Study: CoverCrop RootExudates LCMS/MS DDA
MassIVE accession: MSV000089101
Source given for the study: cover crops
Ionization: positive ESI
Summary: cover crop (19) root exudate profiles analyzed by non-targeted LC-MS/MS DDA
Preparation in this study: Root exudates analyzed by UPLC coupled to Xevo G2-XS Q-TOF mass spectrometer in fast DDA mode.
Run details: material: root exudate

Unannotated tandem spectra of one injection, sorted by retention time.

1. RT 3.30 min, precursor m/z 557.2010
(102.0551,21)
(143.0737,19)
(200.9782,23)
(242.9581,100)
(242.9712,24)
(325.0318,41)
(349.1081,85)
(350.1107,30)
(365.0931,34)
(380.0065,20)
(396.2037,24)
(409.6906,53)
(493.2379,24)
(541.1299,23)

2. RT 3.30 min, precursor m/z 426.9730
(125.0760,54)
(174.0812,50)
(184.0757,90)
(211.1207,53)
(226.0902,55)
(250.0934,59)
(251.9839,100)
(279.9802,55)
(328.0489,56)
(365.1689,58)
(365.1958,50)
(409.1898,61)
(409.2459,61)
(410.1045,69)

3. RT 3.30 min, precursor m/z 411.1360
(158.0928,13)
(168.0648,22)
(175.0762,13)
(194.1127,16)
(201.0821,13)
(203.0443,15)
(203.0594,100)
(228.1589,22)
(284.1225,17)
(330.0990,21)
(330.1223,14)
(358.1772,15)
(394.1655,20)
(411.1389,95)

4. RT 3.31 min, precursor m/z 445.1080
(127.0814,26)
(147.0497,27)
(157.0493,27)
(174.1523,23)
(268.1540,24)
(269.0923,100)
(269.1048,61)
(282.0392,27)
(364.1046,23)
(383.1681,43)
(389.1096,22)
(427.1524,23)
(428.1766,23)
(428.1980,26)

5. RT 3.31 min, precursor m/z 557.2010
(116.0768,16)
(242.9591,43)
(255.0974,19)
(312.0677,18)
(325.0236,34)
(325.0396,48)
(326.0298,17)
(349.1089,57)
(349.1208,27)
(349.1752,26)
(419.1644,19)
(511.2115,29)
(539.2184,17)
(557.2043,100)

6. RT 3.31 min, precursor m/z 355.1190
(84.0479,6)
(142.0485,25)
(154.0491,17)
(166.0477,8)
(181.0863,7)
(197.0805,18)
(199.0719,62)
(208.0948,7)
(294.0475,7)
(294.0580,5)
(298.1181,32)
(298.1289,100)
(308.0788,8)
(337.0743,9)

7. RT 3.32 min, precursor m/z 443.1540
(122.0657,39)
(124.1163,42)
(127.0843,42)
(152.1132,68)
(199.0264,69)
(236.9397,52)
(277.1032,43)
(324.1198,50)
(357.0246,100)
(360.0821,50)
(399.1723,55)
(407.0920,63)
(426.1641,42)
(443.1525,77)

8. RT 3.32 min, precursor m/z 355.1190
(114.0951,9)
(135.0786,8)
(142.0451,9)
(154.0493,16)
(197.0789,24)
(199.0714,88)
(219.0313,11)
(280.1189,8)
(281.0851,19)
(294.0533,20)
(298.1272,100)
(309.0667,9)
(337.0739,32)
(337.0936,10)

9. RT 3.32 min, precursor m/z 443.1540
(166.0581,26)
(183.0640,29)
(207.0338,18)
(279.9848,20)
(280.0987,26)
(313.0323,20)
(314.1282,19)
(327.0393,20)
(353.1627,24)
(357.0165,41)
(387.0970,27)
(399.2094,18)
(426.1777,20)
(443.1588,100)

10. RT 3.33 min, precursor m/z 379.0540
(56.0544,17)
(150.0636,18)
(178.0522,13)
(204.1138,15)
(236.0773,13)
(266.1819,78)
(266.1915,73)
(277.1813,14)
(280.1059,17)
(284.1095,16)
(308.0691,30)
(339.1569,20)
(351.0855,100)
(362.1188,17)

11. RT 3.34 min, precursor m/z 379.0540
(152.0838,25)
(190.1257,16)
(220.1324,20)
(230.1857,39)
(237.1629,15)
(238.1180,18)
(266.1789,100)
(266.1898,78)
(289.1118,15)
(309.0751,18)
(322.0840,19)
(333.1119,17)
(351.0934,47)
(361.1414,18)

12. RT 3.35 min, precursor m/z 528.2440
(86.0999,13)
(104.1037,33)
(104.1099,91)
(105.1059,14)
(184.0715,100)
(184.0808,72)
(203.1464,22)
(210.7655,20)
(235.1434,19)
(284.0944,25)
(367.1537,19)
(469.1930,14)
(482.1269,12)
(510.2538,17)

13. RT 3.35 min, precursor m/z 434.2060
(96.0955,25)
(108.0423,38)
(110.1005,35)
(127.0409,58)
(127.0488,24)
(222.1459,40)
(240.1578,100)
(240.1730,49)
(241.1048,36)
(258.1707,44)
(336.1259,39)
(371.1167,25)
(416.2195,24)
(417.2293,32)

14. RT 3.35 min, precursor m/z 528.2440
(60.0897,20)
(104.1014,20)
(104.1066,63)
(179.1108,11)
(184.0735,100)
(193.1222,32)
(234.0320,16)
(285.1089,11)
(350.1389,16)
(362.1656,11)
(394.2186,11)
(411.9494,10)
(502.1962,14)
(511.2502,11)

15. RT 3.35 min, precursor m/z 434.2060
(127.0358,50)
(149.1004,44)
(150.0666,42)
(159.0756,33)
(163.0907,49)
(222.1474,100)
(240.1546,41)
(264.0106,57)
(290.1899,33)
(317.1589,35)
(322.0796,38)
(416.2310,64)
(417.2340,43)
(434.2074,51)

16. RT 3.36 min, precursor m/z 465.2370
(100.1164,53)
(140.0439,69)
(213.0062,57)
(219.0244,100)
(252.1089,52)
(259.1847,49)
(262.1402,61)
(279.1227,57)
(287.7728,51)
(298.1781,51)
(300.1991,49)
(351.1646,67)
(404.1395,84)
(420.3037,87)

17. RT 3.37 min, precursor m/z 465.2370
(103.0681,62)
(160.1228,38)
(168.0695,37)
(187.0566,54)
(208.1381,49)
(234.0714,100)
(251.1109,37)
(256.0862,57)
(272.0477,39)
(314.1564,38)
(339.1076,40)
(375.2553,55)
(401.1041,39)
(447.1660,46)

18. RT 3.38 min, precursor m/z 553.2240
(156.1125,46)
(159.0792,68)
(175.0669,52)
(203.9701,100)
(293.1167,90)
(310.1823,65)
(317.1611,42)
(341.1678,42)
(357.2959,41)
(369.0895,42)
(379.2120,41)
(513.0605,54)
(536.2340,96)
(550.2553,44)

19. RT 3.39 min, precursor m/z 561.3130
(97.0994,28)
(149.0790,48)
(197.0813,38)
(217.0035,38)
(280.1182,33)
(306.2148,62)
(311.0886,42)
(314.1436,40)
(358.1972,28)
(399.2122,75)
(401.0260,37)
(421.1960,100)
(426.1746,52)
(543.1988,41)

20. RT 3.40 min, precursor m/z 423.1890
(100.0436,31)
(100.1072,34)
(112.1082,31)
(149.0268,26)
(165.1012,44)
(183.0759,39)
(203.0719,27)
(213.0025,28)
(215.0581,33)
(284.1136,28)
(308.1469,30)
(332.1087,31)
(405.1725,35)
(423.1843,100)

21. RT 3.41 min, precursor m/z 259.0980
(89.0025,5)
(95.0941,7)
(110.0496,9)
(114.0930,19)
(115.0599,5)
(122.1049,4)
(127.0740,41)
(139.0724,100)
(149.0637,4)
(159.1037,9)
(177.0649,5)
(178.0853,12)
(224.1676,5)
(242.1764,9)

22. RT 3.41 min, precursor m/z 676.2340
(229.0925,79)
(296.1561,65)
(367.0688,81)
(369.1212,58)
(372.1125,56)
(374.1342,62)
(378.1460,60)
(388.9919,56)
(446.1759,58)
(461.1143,56)
(470.0978,60)
(617.2303,90)
(658.1639,81)
(674.1328,100)

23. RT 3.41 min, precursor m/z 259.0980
(68.0527,7)
(114.0924,12)
(127.0553,6)
(127.0688,14)
(127.0748,33)
(133.0674,7)
(139.0733,100)
(140.0793,6)
(142.0930,9)
(159.1020,8)
(170.0157,6)
(231.1277,11)
(241.1087,6)
(242.1736,12)

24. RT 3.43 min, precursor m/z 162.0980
(83.0931,8)
(108.0526,7)
(115.0503,9)
(117.0574,7)
(117.0728,9)
(120.0839,6)
(121.0880,28)
(130.0794,7)
(131.0737,8)
(132.0857,6)
(134.0981,17)
(146.0960,100)
(147.0626,7)
(160.1119,8)

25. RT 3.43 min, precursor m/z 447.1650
(157.0516,11)
(168.0639,11)
(177.0861,14)
(179.0296,11)
(215.0533,10)
(250.0997,16)
(286.0183,12)
(302.2422,14)
(382.2262,17)
(389.1805,16)
(430.2017,30)
(430.2568,11)
(431.1740,18)
(447.1695,100)

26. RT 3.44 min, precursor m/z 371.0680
(109.0610,16)
(109.0687,15)
(112.1175,16)
(114.0934,100)
(137.0977,21)
(149.0256,13)
(163.0768,13)
(176.1078,13)
(209.0281,13)
(227.1786,46)
(228.1566,21)
(228.1678,22)
(255.0903,18)
(325.1291,15)

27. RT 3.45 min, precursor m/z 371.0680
(100.0837,17)
(114.0909,100)
(114.1001,17)
(121.1019,24)
(123.0874,14)
(128.1184,19)
(175.1189,14)
(194.0856,15)
(215.0565,17)
(221.0932,16)
(227.1777,41)
(230.0598,18)
(236.1571,15)
(313.0630,19)

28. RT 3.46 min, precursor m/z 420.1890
(148.0692,47)
(148.0844,67)
(155.1173,44)
(208.0791,40)
(215.0991,40)
(253.1539,53)
(267.1014,62)
(269.0768,96)
(270.1995,47)
(288.1685,48)
(338.1411,41)
(350.1963,100)
(402.2445,71)
(403.2409,51)

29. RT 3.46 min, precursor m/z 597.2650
(116.1116,7)
(180.1568,7)
(229.1572,18)
(231.1467,16)
(275.0690,8)
(295.0210,7)
(337.0341,6)
(391.1119,11)
(447.2036,7)
(448.7061,12)
(452.4952,8)
(470.3820,11)
(505.1519,10)
(597.2654,100)

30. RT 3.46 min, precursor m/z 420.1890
(112.9495,36)
(137.1009,100)
(148.1342,31)
(150.1086,42)
(184.0431,36)
(192.1652,33)
(228.1703,59)
(239.0341,52)
(258.0074,31)
(267.1028,52)
(315.1683,35)
(403.1846,30)
(408.1833,40)
(420.1946,44)

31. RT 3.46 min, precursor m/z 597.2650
(120.0688,42)
(121.0272,36)
(229.1548,100)
(229.1641,34)
(230.1574,64)
(243.0833,60)
(308.1669,32)
(344.1591,38)
(441.0614,34)
(448.1125,40)
(482.1552,38)
(493.2412,37)
(521.2170,36)
(580.6414,35)

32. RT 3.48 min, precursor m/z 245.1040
(115.0441,13)
(115.0549,51)
(117.0703,100)
(120.0515,12)
(120.0828,14)
(146.0599,42)
(163.0495,11)
(163.0947,32)
(164.0602,13)
(164.0768,41)
(169.1015,11)
(186.1073,11)
(204.1205,12)
(216.1026,11)

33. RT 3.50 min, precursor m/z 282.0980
(103.0387,10)
(110.0977,11)
(112.1144,14)
(113.0232,16)
(116.1114,11)
(119.0904,11)
(134.0957,11)
(138.1261,24)
(144.0999,52)
(149.0234,100)
(149.0322,16)
(152.0673,12)
(163.0964,10)
(246.1548,11)

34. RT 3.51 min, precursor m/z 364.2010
(100.1130,100)
(101.1192,23)
(147.0652,11)
(156.0332,8)
(160.9548,8)
(175.0452,15)
(215.1053,18)
(236.1281,8)
(255.0942,8)
(282.1376,11)
(304.1573,9)
(335.0844,10)
(346.2068,8)
(347.0775,9)

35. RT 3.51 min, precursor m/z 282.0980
(98.0951,26)
(98.1030,19)
(121.0242,18)
(128.0642,13)
(138.1287,25)
(144.0996,15)
(144.1058,34)
(149.0239,100)
(149.0329,49)
(150.0218,21)
(171.0666,24)
(182.1198,17)
(240.1727,15)
(265.1586,14)

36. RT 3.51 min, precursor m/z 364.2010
(83.0892,26)
(100.1119,100)
(100.1171,53)
(112.1171,30)
(134.1017,15)
(156.1378,15)
(161.1028,20)
(170.0944,18)
(198.0980,38)
(207.1241,22)
(219.0646,16)
(346.2121,18)
(347.2208,27)
(348.2643,22)

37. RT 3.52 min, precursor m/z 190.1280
(84.0937,11)
(91.0532,6)
(103.0544,42)
(107.0853,5)
(108.0827,100)
(117.0716,7)
(118.0651,11)
(119.0806,9)
(128.0578,5)
(131.0525,23)
(136.9921,6)
(139.0110,8)
(143.0807,5)
(160.1019,8)

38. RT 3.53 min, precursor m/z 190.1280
(60.9874,7)
(83.0910,9)
(103.0575,10)
(108.0815,100)
(117.0536,7)
(117.0595,7)
(118.0482,7)
(121.0895,10)
(128.0619,12)
(131.0470,11)
(131.0518,8)
(145.0810,7)
(162.1192,7)
(190.1259,9)

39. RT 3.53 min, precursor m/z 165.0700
(79.0570,6)
(80.0466,6)
(81.0438,6)
(83.0602,18)
(91.0545,15)
(108.0727,14)
(115.0561,6)
(119.0548,7)
(122.0972,10)
(135.0943,47)
(136.0809,14)
(136.0921,7)
(137.1041,10)
(165.0715,100)

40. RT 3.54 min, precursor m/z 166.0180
(65.0366,20)
(77.0393,15)
(79.0574,17)
(80.0544,22)
(84.9584,84)
(84.9646,100)
(91.0577,6)
(93.0308,15)
(119.0205,6)
(121.0258,12)
(128.0598,9)
(151.1333,29)
(152.0593,44)
(152.0662,28)

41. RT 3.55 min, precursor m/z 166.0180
(77.0443,6)
(79.0574,4)
(81.0544,4)
(84.9592,100)
(84.9648,67)
(95.0124,6)
(103.0602,8)
(108.0838,5)
(119.0765,4)
(121.0302,40)
(122.0609,4)
(131.0959,9)
(152.0590,8)
(152.0675,13)

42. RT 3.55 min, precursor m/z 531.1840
(111.0694,34)
(115.0379,37)
(172.0599,39)
(190.1515,33)
(205.0514,37)
(218.0435,51)
(241.1554,44)
(273.0546,55)
(282.0528,34)
(309.1002,38)
(443.2168,64)
(459.2014,48)
(481.0954,53)
(531.1775,100)

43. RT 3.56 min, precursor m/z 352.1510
(125.0625,14)
(133.1031,17)
(138.0539,14)
(149.0224,18)
(166.0809,16)
(167.9998,22)
(203.1227,34)
(203.1301,14)
(206.1116,18)
(220.1451,100)
(221.1481,15)
(236.0628,15)
(271.1622,14)
(352.1476,14)

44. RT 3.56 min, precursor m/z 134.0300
(77.0379,36)
(78.0348,12)
(89.0406,14)
(89.0461,9)
(91.0501,9)
(91.0594,9)
(104.0578,14)
(106.0620,8)
(107.0497,100)
(107.0840,6)
(108.0496,7)
(116.0507,44)
(117.0583,12)
(117.0707,7)

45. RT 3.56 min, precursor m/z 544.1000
(70.0663,35)
(199.1009,28)
(203.1109,25)
(233.1336,27)
(236.0161,37)
(244.1604,27)
(300.1093,27)
(331.0942,38)
(331.1083,100)
(346.2076,27)
(398.0620,27)
(444.0627,32)
(526.1505,29)
(527.2733,37)

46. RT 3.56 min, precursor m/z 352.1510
(115.0871,22)
(117.0729,13)
(136.0792,12)
(173.2094,14)
(180.1448,11)
(203.1145,18)
(208.1337,11)
(219.1511,11)
(220.1467,100)
(221.1497,16)
(234.1068,16)
(292.1254,15)
(334.1564,15)
(352.1502,34)

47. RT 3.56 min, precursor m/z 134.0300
(77.0403,59)
(79.0570,16)
(80.0643,14)
(89.0401,11)
(103.0575,14)
(105.0780,12)
(106.0655,25)
(107.0434,26)
(107.0495,100)
(115.0560,13)
(115.0643,19)
(116.0497,26)
(116.0593,18)
(117.0550,43)

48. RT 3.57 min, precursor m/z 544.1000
(83.0478,17)
(127.0738,19)
(144.0831,25)
(152.1108,16)
(233.1476,23)
(236.0065,100)
(238.1518,30)
(261.0168,25)
(279.2087,16)
(331.1001,73)
(331.1215,28)
(353.0516,16)
(526.3329,25)
(527.2006,19)

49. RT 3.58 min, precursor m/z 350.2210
(127.0715,11)
(130.1278,16)
(133.0347,12)
(161.9805,10)
(165.0863,9)
(202.1239,9)
(244.1891,100)
(244.2003,66)
(245.1935,9)
(269.1143,9)
(288.1744,10)
(291.1170,12)
(332.1896,18)
(332.2432,23)

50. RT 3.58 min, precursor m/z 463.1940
(132.1087,100)
(158.0621,34)
(187.1157,57)
(195.0491,51)
(196.1380,55)
(205.0698,78)
(221.1309,38)
(230.0400,52)
(277.1481,37)
(317.1615,39)
(335.1084,49)
(383.1505,36)
(427.1635,36)
(433.2621,49)

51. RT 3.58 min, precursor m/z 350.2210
(109.0666,11)
(126.0022,11)
(126.0276,17)
(191.0788,8)
(206.0601,16)
(244.1925,100)
(245.1943,22)
(251.0944,8)
(251.1109,8)
(263.0734,13)
(269.0036,8)
(269.1172,13)
(332.1877,9)
(350.2234,9)

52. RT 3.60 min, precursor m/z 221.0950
(94.0656,34)
(95.0572,14)
(121.0420,100)
(122.0209,43)
(122.0280,44)
(122.0630,41)
(132.0848,17)
(133.0695,24)
(139.0505,48)
(139.0891,16)
(146.0916,16)
(178.0834,19)
(193.1087,17)
(194.1170,19)

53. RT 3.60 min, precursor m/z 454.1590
(104.1129,100)
(120.0667,39)
(147.0659,36)
(188.0796,53)
(210.1554,42)
(249.1549,49)
(254.2119,33)
(255.1820,32)
(300.1599,40)
(354.1611,32)
(395.1603,34)
(409.1796,59)
(411.1993,36)
(419.1530,35)

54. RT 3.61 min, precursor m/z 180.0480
(82.0450,26)
(92.0635,30)
(95.0807,27)
(98.0770,24)
(98.9659,100)
(99.0990,34)
(107.0534,32)
(117.0740,29)
(118.0627,37)
(120.0209,31)
(120.0794,32)
(152.0660,85)
(153.0602,31)
(162.1096,24)

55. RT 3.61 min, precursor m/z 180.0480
(77.0404,67)
(81.0736,83)
(93.0738,60)
(93.9647,48)
(105.0359,100)
(107.0486,48)
(120.0174,97)
(121.1075,77)
(137.0258,78)
(152.0576,98)
(153.0674,54)
(162.0956,48)
(163.0537,65)
(163.0785,54)

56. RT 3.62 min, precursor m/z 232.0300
(81.0050,7)
(102.0377,9)
(120.0826,8)
(130.0297,100)
(131.0497,10)
(144.0457,13)
(147.0450,13)
(148.0406,28)
(151.0849,7)
(160.0415,69)
(174.0514,11)
(186.0555,94)
(186.0651,22)
(187.0594,12)

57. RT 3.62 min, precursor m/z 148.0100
(65.0406,4)
(74.0128,4)
(77.0382,14)
(79.0604,5)
(91.0575,8)
(91.0635,7)
(92.0502,9)
(102.0344,100)
(103.0552,4)
(108.0393,4)
(108.0494,6)
(115.0522,4)
(118.0723,7)
(130.0268,32)

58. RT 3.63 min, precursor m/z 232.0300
(104.0249,7)
(130.0288,83)
(131.0433,9)
(133.0313,9)
(147.0476,10)
(147.0919,10)
(148.0380,8)
(148.0443,27)
(160.0410,100)
(166.0558,9)
(174.0562,22)
(186.0568,82)
(186.0662,18)
(186.0822,7)

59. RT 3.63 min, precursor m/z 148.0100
(91.0515,22)
(91.0626,9)
(92.0569,11)
(92.0622,5)
(93.0693,4)
(102.0335,100)
(103.0409,7)
(118.0650,5)
(120.0812,6)
(130.0289,20)
(130.0666,6)
(131.0587,5)
(133.0536,8)
(134.0663,5)

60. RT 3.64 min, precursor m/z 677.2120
(102.0575,3)
(104.1167,6)
(120.0807,4)
(290.0975,4)
(369.1282,5)
(371.1367,3)
(496.2242,4)
(501.1923,5)
(532.0876,3)
(543.2025,4)
(543.4961,3)
(641.2714,4)
(665.3171,3)
(677.2205,100)
